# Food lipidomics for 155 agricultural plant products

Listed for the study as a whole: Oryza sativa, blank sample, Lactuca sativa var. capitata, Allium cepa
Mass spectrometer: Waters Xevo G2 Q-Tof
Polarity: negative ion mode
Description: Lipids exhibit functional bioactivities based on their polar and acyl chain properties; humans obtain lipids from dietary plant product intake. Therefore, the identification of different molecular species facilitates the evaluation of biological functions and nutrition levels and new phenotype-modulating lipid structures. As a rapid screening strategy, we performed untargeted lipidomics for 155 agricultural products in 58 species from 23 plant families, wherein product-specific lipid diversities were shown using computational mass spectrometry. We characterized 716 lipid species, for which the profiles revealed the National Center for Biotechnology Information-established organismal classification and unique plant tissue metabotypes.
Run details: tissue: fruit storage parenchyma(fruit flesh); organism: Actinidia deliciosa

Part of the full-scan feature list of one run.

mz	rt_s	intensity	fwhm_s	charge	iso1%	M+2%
693.454	221	4.2e2	8	-	-	-
874.488	221	3.1e2	5	-	-	-
115.003	221	3.0e2	2	-	-	-
696.463	221	3.0e2	4	-	-	-
299.204	221	2.6e2	8	-	-	-
123.055	221	2.4e2	4	-	-	-
757.497	221	2.0e2	2	-	-	-
192.023	221	4.8e2	7	-	-	-
320.713	221	2.2e2	10	-	-	-
130.040	221	2.2e2	5	-	-	-
732.568	221	1.6e2	3	-	-	-
800.538	222	2.7e2	4	-	-	-
772.528	222	1.7e2	2	-	-	-
720.499	222	3.6e2	3	-	-	-
324.713	222	2.0e2	2	-	-	-
791.526	223	4.5e2	5	1	62	-
1097.569	223	3.2e2	3	1	86	-
741.531	223	1.8e2	3	-	-	-
1078.468	223	1.8e2	2	-	-	-
1047.534	223	1.0e2	4	-	-	-
901.507	223	2.9e2	3	-	-	-
976.574	223	2.3e2	4	-	-	-
732.514	223	1.3e2	3	-	-	-
731.479	224	2.1e2	6	-	-	-
932.501	224	2.8e2	4	-	-	-
159.977	224	2.0e2	4	-	-	-
157.050	224	1.6e2	9	-	-	-
851.547	224	1.4e2	2	-	-	-
743.489	225	1.3e2	5	-	-	-
918.483	225	1.1e2	6	-	-	-
129.017	225	3.1e2	11	-	-	-
802.556	226	3.8e2	3	-	-	-
137.033	226	1.8e2	6	-	-	-
816.537	226	1.8e2	7	-	-	-
486.283	226	1.2e2	8	-	-	-
134.896	226	2.3e2	8	-	-	-
813.495	228	2.4e2	9	-	-	-
841.534	229	2.8e2	8	-	-	-
970.568	229	2.5e2	4	-	-	-
815.518	229	2.0e2	6	-	-	-
839.541	229	9.6e1	6	-	-	-
1473.982	230	5.2e2	5	-	-	-
764.526	230	4.1e2	10	-	-	-
1517.043	230	4.1e2	5	-	-	-
767.546	231	2.7e2	9	-	-	-
768.536	231	2.7e2	3	-	-	-
938.519	231	2.5e2	5	-	-	-
913.603	232	3.6e2	8	-	-	-
322.709	232	2.4e2	16	-	-	-
771.522	233	2.6e2	9	-	-	-
697.478	233	2.5e2	3	-	-	-
134.035	233	2.4e2	7	-	-	-
433.362	233	2.4e2	4	-	-	-
183.955	233	2.3e2	6	-	-	-
158.039	233	1.1e2	3	-	-	-
1000.622	234	3.2e2	4	-	-	-
183.946	234	1.7e2	9	-	-	-
978.569	235	4.0e2	8	-	-	-
850.562	235	3.1e2	7	-	-	-
672.474	235	2.5e2	7	-	-	-
1024.635	236	4.6e2	5	1	36	-
144.884	236	2.1e2	10	-	-	-
115.007	237	1.6e2	6	-	-	-
694.443	238	4.7e2	11	-	-	-
159.978	238	2.4e2	2	-	-	-
129.020	238	2.1e2	9	-	-	-
818.543	238	3.6e2	9	-	-	-
121.040	238	3.6e2	5	-	-	-
1576.063	238	1.4e2	4	-	-	-
1470.050	239	2.8e2	4	-	-	-
123.056	240	2.2e2	9	-	-	-
112.008	240	1.3e2	7	-	-	-
817.534	242	3.8e2	12	-	-	-
742.544	242	2.8e2	8	-	-	-
409.369	242	2.4e2	6	-	-	-
1479.039	243	4.6e2	7	1	39	-
101.933	243	9.7e1	7	-	-	-
144.880	244	4.2e2	4	-	-	-
838.428	244	3.8e2	7	-	-	-
115.002	244	2.3e2	7	-	-	-
864.575	244	1.5e2	7	-	-	-
843.553	244	5.1e2	7	-	-	-
1522.076	244	3.6e2	4	-	-	-
849.560	244	3.0e2	7	-	-	-
192.022	244	2.8e2	5	-	-	-
672.466	244	2.3e2	6	-	-	-
878.525	245	1.8e2	7	-	-	-
797.551	246	3.5e2	6	-	-	-
1246.723	246	2.1e2	4	-	-	-
142.883	246	1.9e2	6	-	-	-
980.603	246	1.6e2	6	-	-	-
895.546	246	9.8e1	9	-	-	-
816.529	247	4.9e2	12	-	-	-
977.605	247	4.6e2	3	-	-	-
972.581	247	3.9e2	7	-	-	-
941.528	247	2.6e2	5	-	-	-
829.583	248	4.8e2	3	-	-	-
697.477	248	4.1e2	9	-	-	-
109.043	248	3.8e2	7	-	-	-
299.206	248	3.0e2	11	-	-	-
844.549	248	2.5e2	5	-	-	-
699.491	249	3.4e2	5	-	-	-
1039.581	249	1.6e2	2	-	-	-
106.037	249	1.2e2	5	-	-	-
961.610	249	2.0e2	2	-	-	-
799.537	250	2.4e2	5	-	-	-
183.950	250	1.9e2	3	-	-	-
794.538	250	5.2e2	3	-	-	-
854.566	250	2.3e2	6	-	-	-
698.480	250	1.9e2	7	-	-	-
948.586	250	1.6e2	5	-	-	-
133.012	250	5.2e2	3	-	-	-
795.560	250	3.8e2	3	-	-	-
792.533	251	4.8e2	2	-	-	-
743.548	251	3.6e2	4	-	-	-
1472.066	251	3.5e2	5	-	-	-
870.562	251	3.1e2	3	-	-	-
711.887	251	1.2e2	5	-	-	-
1493.054	252	4.0e2	4	-	-	-
1430.030	252	4.0e2	5	-	-	-
1246.700	252	1.5e2	7	-	-	-
845.586	253	4.0e2	4	-	-	-
847.563	254	3.2e2	5	-	-	-
837.578	254	3.0e2	4	-	-	-
1014.654	254	2.3e2	5	-	-	-
938.543	254	2.3e2	5	-	-	-
875.561	254	1.6e2	8	-	-	-
865.586	254	3.2e2	7	-	-	-
129.019	254	2.3e2	7	-	-	-
937.556	254	2.1e2	8	-	-	-
130.040	254	1.8e2	12	-	-	-
867.581	254	1.8e2	9	-	-	-
792.517	254	1.7e2	6	-	-	-
1525.109	256	3.8e2	7	-	-	-
192.020	256	3.7e2	12	-	-	-
1498.086	256	2.9e2	3	-	-	-
1500.115	256	1.9e2	5	-	-	-
974.607	256	1.7e2	7	-	-	-
1261.700	257	2.6e2	6	-	-	-
880.550	257	2.5e2	5	-	-	-
792.556	257	2.2e2	6	-	-	-
770.570	257	1.8e2	7	-	-	-
718.405	257	1.7e2	4	-	-	-
965.645	258	3.7e2	3	-	-	-
629.866	258	3.6e2	6	-	-	-
1526.107	258	1.9e2	6	-	-	-
173.008	259	4.7e2	8	-	-	-
821.568	259	2.4e2	8	-	-	-
115.004	259	2.1e2	13	-	-	-
916.532	259	1.9e2	8	-	-	-
657.469	259	1.7e2	3	-	-	-
943.540	259	1.7e2	8	-	-	-
599.477	260	5.2e2	4	-	-	-
792.531	260	3.5e2	2	-	-	-
142.884	260	2.3e2	7	-	-	-
322.711	260	2.3e2	3	-	-	-
129.016	260	4.4e2	2	-	-	-
691.447	260	2.7e2	2	-	-	-
187.943	260	2.5e2	4	-	-	-
955.603	260	2.1e2	5	-	-	-
871.606	260	1.9e2	4	-	-	-
554.480	260	2.5e2	3	-	-	-
942.550	260	2.4e2	3	-	-	-
182.839	260	2.1e2	2	-	-	-
1041.612	261	2.0e2	4	-	-	-
758.468	261	2.0e2	2	-	-	-
1262.746	261	1.5e2	3	-	-	-
320.719	261	2.6e2	7	-	-	-
974.600	261	2.1e2	3	-	-	-
173.011	261	5.2e2	4	-	-	-
814.553	261	2.4e2	3	-	-	-
224.898	261	1.7e2	3	-	-	-
897.585	261	1.7e2	4	-	-	-
870.551	261	1.5e2	5	-	-	-
123.059	261	1.4e2	4	-	-	-
139.049	263	2.7e2	3	-	-	-
788.546	263	2.6e2	7	-	-	-
786.604	263	4.1e2	3	-	-	-
801.552	263	3.4e2	3	-	-	-
137.010	263	2.1e2	4	-	-	-
832.616	264	5.1e2	4	1	61	-
782.530	264	2.3e2	4	-	-	-
692.449	264	1.8e2	4	-	-	-
916.596	264	2.1e2	4	-	-	-
629.847	264	2.0e2	3	-	-	-
718.894	264	2.0e2	5	-	-	-
109.038	265	4.7e2	5	-	-	-
816.583	265	4.1e2	7	-	-	-
129.018	265	2.5e2	4	-	-	-
872.562	265	2.1e2	4	-	-	-
819.566	266	4.9e2	1	-	-	-
144.880	266	3.4e2	4	-	-	-
112.013	266	2.2e2	2	-	-	-
694.451	266	3.5e2	3	-	-	-
670.449	266	2.8e2	10	-	-	-
842.594	266	2.8e2	5	-	-	-
854.583	266	4.4e2	2	1	86	-
673.472	266	4.3e2	2	-	-	-
1260.716	266	3.4e2	5	-	-	-
778.561	266	1.7e2	3	-	-	-
824.555	266	1.5e2	4	-	-	-
1275.762	266	1.2e2	8	-	-	-
854.601	266	4.4e2	5	-	-	-
134.033	266	3.2e2	4	-	-	-
299.204	266	2.9e2	3	-	-	-
1274.722	266	2.8e2	7	-	-	-
397.372	266	2.2e2	2	-	-	-
159.980	266	1.7e2	4	-	-	-
754.550	266	1.4e2	4	-	-	-
672.479	267	4.4e2	10	-	-	-
173.007	267	4.1e2	7	-	-	-
846.560	267	3.3e2	7	-	-	-
437.393	267	2.7e2	2	-	-	-
856.541	267	2.2e2	3	-	-	-
183.066	267	1.5e2	6	-	-	-
843.574	267	3.3e2	5	-	-	-
768.560	267	2.6e2	3	-	-	-
794.548	268	4.2e2	10	-	-	-
1477.100	268	3.2e2	3	1	74	-
699.492	268	2.5e2	3	-	-	-
796.544	268	2.3e2	6	-	-	-
182.838	268	1.3e2	7	-	-	-
1502.104	269	3.2e2	8	-	-	-
952.511	269	3.0e2	4	-	-	-
1457.033	269	1.3e2	6	-	-	-
144.885	270	2.8e2	4	-	-	-
122.036	271	1.9e2	6	-	-	-
142.882	272	2.4e2	5	-	-	-
818.560	272	2.2e2	3	-	-	-
976.502	272	1.3e2	6	-	-	-
1528.126	272	3.7e2	3	1	35	-
123.056	272	2.4e2	7	-	-	-
977.624	272	1.6e2	3	-	-	-
1591.157	272	1.4e2	6	-	-	-
840.528	272	1.1e2	5	-	-	-
1529.114	273	1.8e2	6	-	-	-
844.600	273	4.0e2	3	-	-	-
411.386	273	1.9e2	3	-	-	-
146.037	273	1.3e2	4	-	-	-
842.578	274	2.6e2	3	-	-	-
146.879	274	1.4e2	11	-	-	-
109.038	275	4.7e2	7	-	-	-
944.572	275	3.2e2	9	1	93	-
754.546	275	2.8e2	4	-	-	-
843.585	275	2.7e2	3	-	-	-
112.013	275	1.2e2	5	-	-	-
107.025	275	3.8e2	3	-	-	-
819.570	275	1.9e2	3	-	-	-
738.492	275	1.3e2	5	-	-	-
814.555	276	5.0e2	3	-	-	-
691.426	276	2.4e2	2	-	-	-
919.549	276	1.4e2	8	-	-	-
698.487	277	4.2e2	12	-	-	-
1015.664	277	1.3e2	4	-	-	-
898.595	277	3.4e2	7	-	-	-
800.623	277	3.2e2	4	-	-	-
810.551	277	2.2e2	3	-	-	-
842.469	277	1.9e2	4	-	-	-
561.486	277	1.3e2	4	-	-	-
1274.745	277	1.3e2	6	-	-	-
154.996	277	1.1e2	4	-	-	-
899.571	277	4.7e2	5	-	-	-
142.884	277	2.6e2	4	-	-	-
320.715	277	2.1e2	6	-	-	-
769.563	277	1.8e2	4	-	-	-
1288.752	277	1.5e2	2	-	-	-
882.544	278	2.8e2	5	1	48	-
794.560	278	1.6e2	3	-	-	-
717.892	278	1.4e2	5	-	-	-
144.879	279	3.8e2	4	-	-	-
812.541	279	2.4e2	2	-	-	-
928.653	279	2.0e2	2	-	-	-
865.657	280	4.7e2	2	-	-	-
977.608	280	2.5e2	2	-	-	-
846.602	280	2.5e2	2	-	-	-
183.944	280	2.1e2	2	-	-	-
849.579	280	1.2e2	3	-	-	-
109.040	280	4.8e2	10	-	-	-
673.469	280	4.4e2	2	-	-	-
523.467	280	3.8e2	4	-	-	-
192.023	280	2.8e2	5	-	-	-
485.284	280	3.9e2	3	-	-	-
848.589	280	3.7e2	4	-	-	-
841.573	280	3.5e2	2	-	-	-
744.548	280	2.3e2	2	-	-	-
978.631	280	2.2e2	2	-	-	-
101.932	280	2.1e2	1	-	-	-
1024.638	280	1.2e2	1	-	-	-
1274.774	280	1.1e2	3	-	-	-
1288.756	280	2.8e2	2	-	-	-
900.634	280	2.7e2	4	-	-	-
571.495	281	3.8e2	2	-	-	-
794.551	281	3.1e2	3	-	-	-
107.024	281	2.3e2	1	-	-	-
842.600	281	2.2e2	2	-	-	-
320.720	281	2.0e2	2	-	-	-
918.627	281	1.5e2	2	-	-	-
730.535	281	3.4e2	4	-	-	-
367.358	281	3.2e2	2	-	-	-
898.574	281	3.0e2	2	-	-	-
823.550	281	2.6e2	4	-	-	-
915.555	281	2.4e2	2	-	-	-
173.011	281	3.1e2	4	-	-	-
700.495	281	2.8e2	2	-	-	-
572.511	281	1.2e2	3	-	-	-
993.668	281	4.3e2	2	-	-	-
977.621	281	2.4e2	2	-	-	-
918.587	281	1.6e2	2	-	-	-
991.670	282	4.2e2	1	-	-	-
833.605	282	2.5e2	2	-	-	-
816.582	282	2.4e2	2	-	-	-
864.638	282	2.9e2	2	-	-	-
844.592	282	3.1e2	2	-	-	-
814.561	282	2.7e2	4	-	-	-
691.443	282	2.6e2	2	-	-	-
599.515	282	2.3e2	2	-	-	-
136.048	282	1.5e2	3	-	-	-
857.509	282	1.3e2	2	-	-	-
691.432	282	4.7e2	3	-	-	-
115.003	282	3.1e2	2	-	-	-
842.592	282	2.6e2	3	-	-	-
173.006	282	2.4e2	2	-	-	-
159.978	282	1.9e2	3	-	-	-
182.836	282	1.3e2	1	-	-	-
129.017	283	4.0e2	2	-	-	-
571.501	283	3.6e2	2	-	-	-
806.594	283	2.0e2	2	-	-	-
293.172	283	1.9e2	2	-	-	-
899.594	283	1.6e2	2	-	-	-
1024.623	283	1.2e2	3	-	-	-
927.635	283	1.2e2	2	-	-	-
826.555	283	4.0e2	2	-	-	-
698.486	283	3.5e2	4	-	-	-
882.556	283	3.0e2	2	-	-	-
856.592	283	2.6e2	2	-	-	-
1289.774	283	2.3e2	3	-	-	-
873.597	283	1.4e2	2	-	-	-
802.567	283	1.8e2	2	-	-	-
1009.644	283	1.6e2	2	-	-	-
123.057	283	1.4e2	4	-	-	-
1275.740	283	1.2e2	2	-	-	-
187.939	283	9.3e1	2	-	-	-
845.574	284	5.0e2	2	-	-	-
674.476	284	3.0e2	2	-	-	-
106.041	284	2.8e2	1	-	-	-
866.596	284	3.0e2	1	-	-	-
879.564	284	2.2e2	3	-	-	-
848.584	284	2.5e2	3	-	-	-
136.051	285	1.8e2	2	-	-	-
803.564	285	2.4e2	2	-	-	-
841.560	286	3.8e2	2	-	-	-
106.037	286	2.3e2	1	-	-	-
806.577	286	3.6e2	1	-	-	-
129.020	286	2.0e2	4	-	-	-
112.011	286	1.5e2	5	-	-	-
840.572	286	5.0e2	2	-	-	-
144.884	286	3.2e2	1	-	-	-
320.716	286	3.1e2	3	-	-	-
914.573	286	1.7e2	1	-	-	-
673.478	286	4.2e2	5	-	-	-
182.837	286	1.8e2	2	-	-	-
137.007	286	1.6e2	2	-	-	-
1289.757	286	1.5e2	2	-	-	-
173.007	287	2.9e2	2	-	-	-
119.025	287	1.5e2	2	-	-	-
116.927	287	1.1e2	3	-	-	-
802.567	287	4.5e2	1	-	-	-
856.619	287	3.6e2	2	-	-	-
299.201	287	3.3e2	4	-	-	-
694.462	287	3.1e2	2	-	-	-
740.524	287	1.3e2	2	-	-	-
1059.570	287	2.0e2	1	-	-	-
692.440	287	1.3e2	2	-	-	-
187.938	287	1.1e2	2	-	-	-
670.457	288	2.7e2	4	-	-	-
770.536	288	2.3e2	1	-	-	-
1274.731	288	9.7e1	3	-	-	-
173.014	288	3.4e2	3	-	-	-
227.931	288	1.4e2	2	-	-	-
698.489	288	4.4e2	7	-	-	-
994.497	288	4.2e2	3	-	-	-
821.569	288	2.8e2	4	-	-	-
863.659	288	2.5e2	2	-	-	-
900.654	289	2.7e2	4	-	-	-
1028.647	289	2.4e2	2	-	-	-
892.651	289	1.8e2	2	-	-	-
933.608	289	1.5e2	2	-	-	-
674.474	289	3.1e2	3	-	-	-
1584.180	289	3.0e2	2	-	-	-
880.633	289	2.7e2	2	-	-	-
919.630	289	2.3e2	3	-	-	-
933.575	289	1.6e2	4	-	-	-
760.466	289	1.2e2	3	-	-	-
673.486	290	3.7e2	4	-	-	-
928.627	290	3.5e2	3	-	-	-
822.581	290	2.0e2	2	-	-	-
643.879	290	2.0e2	3	-	-	-
992.485	290	1.9e2	2	-	-	-
485.286	290	1.6e2	4	-	-	-
993.506	290	2.6e2	2	-	-	-
